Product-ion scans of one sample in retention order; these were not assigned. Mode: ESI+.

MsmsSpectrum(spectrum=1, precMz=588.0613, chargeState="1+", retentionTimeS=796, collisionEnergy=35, peak_mz=np.array([276.978, 289.037, 294.951, 306.898, 319.102, 336.156, 336.997, 346.889, 366.920, 373.229, 378.759, 379.729, 382.034, 383.123, 391.083, 396.197, 397.053, 398.083, 408.035, 409.055, 425.222, 425.922, 427.068, 469.040, 498.470, 529.095, 544.017, 545.128, 570.928]), height=np.array([12.2, 1.9, 1.1, 20.2, 5.3, 1.4, 10.6, 1.2, 23.5, 2.3, 1.3, 1.1, 7.5, 2.0, 11.1, 1.9, 27.3, 1.2, 4.6, 55.1, 1.4, 19.7, 100.0, 3.3, 1.4, 3.9, 50.1, 18.9, 12.8]))

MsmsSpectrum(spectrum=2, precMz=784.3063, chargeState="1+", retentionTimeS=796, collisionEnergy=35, peak_mz=np.array([270.936, 288.705, 293.207, 325.060, 343.167, 415.907, 439.978, 476.226, 486.845, 493.116, 504.490, 505.107, 518.059, 519.354, 580.180, 592.086, 612.473, 622.153, 667.172, 668.963, 712.056, 747.872]), height=np.array([3.4, 9.9, 1.4, 45.3, 4.6, 1.1, 1.7, 3.7, 100.0, 2.8, 38.2, 13.6, 3.4, 1.4, 2.3, 5.8, 6.8, 7.4, 2.5, 3.4, 5.0, 7.3]))

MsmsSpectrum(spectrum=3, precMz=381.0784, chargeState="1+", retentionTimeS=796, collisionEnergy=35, peak_mz=np.array([130.131, 162.894, 177.944, 200.961, 204.213, 217.911, 219.014, 228.010, 235.857, 240.182, 246.143, 251.016, 263.957, 275.335, 283.131, 290.986, 315.247, 319.198, 321.202, 322.050, 327.361, 330.139, 334.130, 336.819, 342.808, 363.089, 363.959, 369.290]), height=np.array([2.3, 3.8, 1.3, 63.0, 7.5, 4.7, 22.5, 22.7, 9.8, 1.6, 31.8, 3.6, 72.9, 4.6, 8.8, 1.7, 3.2, 3.6, 3.9, 4.8, 1.7, 7.3, 5.5, 10.7, 3.0, 100.0, 14.4, 7.4]))

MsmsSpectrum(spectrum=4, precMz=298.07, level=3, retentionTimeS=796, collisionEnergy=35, peak_mz=np.array([117.910, 173.870, 223.088]), height=np.array([95.1, 100.0, 78.1]))

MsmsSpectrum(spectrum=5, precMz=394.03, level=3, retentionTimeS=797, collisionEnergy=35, peak_mz=np.array([187.937, 201.873, 213.999, 219.862, 231.854, 242.060, 244.096, 259.926, 264.002, 285.853, 301.945, 303.949, 313.904, 329.909, 332.019, 348.003, 357.914, 366.055, 375.810]), height=np.array([1.3, 54.3, 1.8, 4.4, 2.5, 3.3, 1.1, 8.6, 1.4, 19.1, 1.0, 74.6, 1.6, 66.0, 15.8, 100.0, 3.8, 2.4, 10.6]))

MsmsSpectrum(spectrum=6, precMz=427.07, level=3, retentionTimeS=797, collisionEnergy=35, peak_mz=np.array([217.327, 307.046, 319.055, 336.988, 348.908, 365.008, 366.993, 383.170, 391.169, 409.154]), height=np.array([1.3, 51.7, 24.7, 38.8, 1.3, 1.4, 100.0, 3.5, 10.2, 49.2]))

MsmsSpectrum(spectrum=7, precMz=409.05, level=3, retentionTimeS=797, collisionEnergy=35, peak_mz=np.array([216.959, 244.920, 277.088, 283.048, 289.012, 293.215, 303.034, 318.381, 346.986, 349.033, 365.004, 372.986, 379.022, 390.996]), height=np.array([2.5, 6.3, 2.4, 2.3, 2.2, 2.0, 18.3, 1.6, 10.9, 5.8, 3.9, 11.8, 1.3, 100.0]))

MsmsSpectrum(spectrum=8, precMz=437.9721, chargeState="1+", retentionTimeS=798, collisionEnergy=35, peak_mz=np.array([347.994, 393.976, 420.128]), height=np.array([1.7, 100.0, 1.1]))

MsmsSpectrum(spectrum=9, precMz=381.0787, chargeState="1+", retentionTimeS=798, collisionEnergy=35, peak_mz=np.array([130.101, 156.165, 201.017, 219.001, 222.088, 228.088, 233.124, 233.983, 239.221, 246.237, 250.108, 250.976, 259.247, 264.115, 274.900, 282.930, 291.011, 292.360, 314.665, 317.200, 317.974, 321.000, 322.046, 334.348, 335.946, 336.882, 339.780, 343.109, 353.150, 354.192, 357.726, 358.897, 362.191, 363.072, 364.289]), height=np.array([9.2, 6.3, 60.2, 91.3, 2.2, 15.5, 12.4, 10.4, 8.6, 17.4, 11.9, 42.9, 20.9, 39.1, 7.8, 13.1, 10.6, 3.4, 9.6, 18.4, 7.7, 2.4, 2.4, 4.2, 41.4, 25.8, 4.0, 8.3, 5.6, 2.9, 6.2, 29.9, 57.8, 100.0, 19.3]))

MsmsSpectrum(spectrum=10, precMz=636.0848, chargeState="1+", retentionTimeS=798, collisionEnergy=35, peak_mz=np.array([179.146, 227.044, 275.159, 289.212, 307.145, 312.187, 330.181, 336.996, 348.134, 351.091, 410.145, 413.794, 444.075, 445.927, 458.487, 465.057, 474.074, 476.049, 483.185, 497.839, 501.084, 524.138, 538.285, 539.815, 543.332, 546.067, 547.048, 547.725, 554.967, 563.039, 591.997, 592.858, 618.007, 618.750]), height=np.array([2.7, 29.3, 1.7, 6.1, 6.4, 24.0, 97.7, 2.2, 1.6, 1.0, 100.0, 1.9, 2.0, 1.3, 2.7, 1.2, 2.7, 2.2, 10.0, 2.0, 6.4, 74.8, 1.3, 1.2, 3.5, 3.0, 1.1, 1.9, 1.5, 3.4, 3.0, 1.0, 23.3, 1.1]))

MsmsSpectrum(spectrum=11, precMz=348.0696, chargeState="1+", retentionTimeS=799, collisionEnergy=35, peak_mz=np.array([119.031, 132.967, 134.092, 135.940, 166.995, 201.049, 212.942, 215.055, 216.237, 218.985, 250.191, 259.070, 268.027, 277.272, 301.796, 303.806, 329.169, 330.155, 331.156, 333.283]), height=np.array([3.6, 4.8, 1.7, 100.0, 1.4, 12.4, 1.5, 11.0, 1.3, 4.5, 4.4, 1.4, 4.8, 1.0, 2.2, 3.1, 4.5, 37.4, 1.1, 1.5]))

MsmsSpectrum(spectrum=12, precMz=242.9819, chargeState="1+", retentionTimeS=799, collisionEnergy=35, peak_mz=np.array([196.917, 201.914, 219.798]), height=np.array([1.2, 100.0, 7.3]))

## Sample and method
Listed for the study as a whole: food metagenome, blank sample
Instrument: LTQ-FT (Thermo Fisher Scientific)
Sample: food: Tofu; organism: food metagenome
Data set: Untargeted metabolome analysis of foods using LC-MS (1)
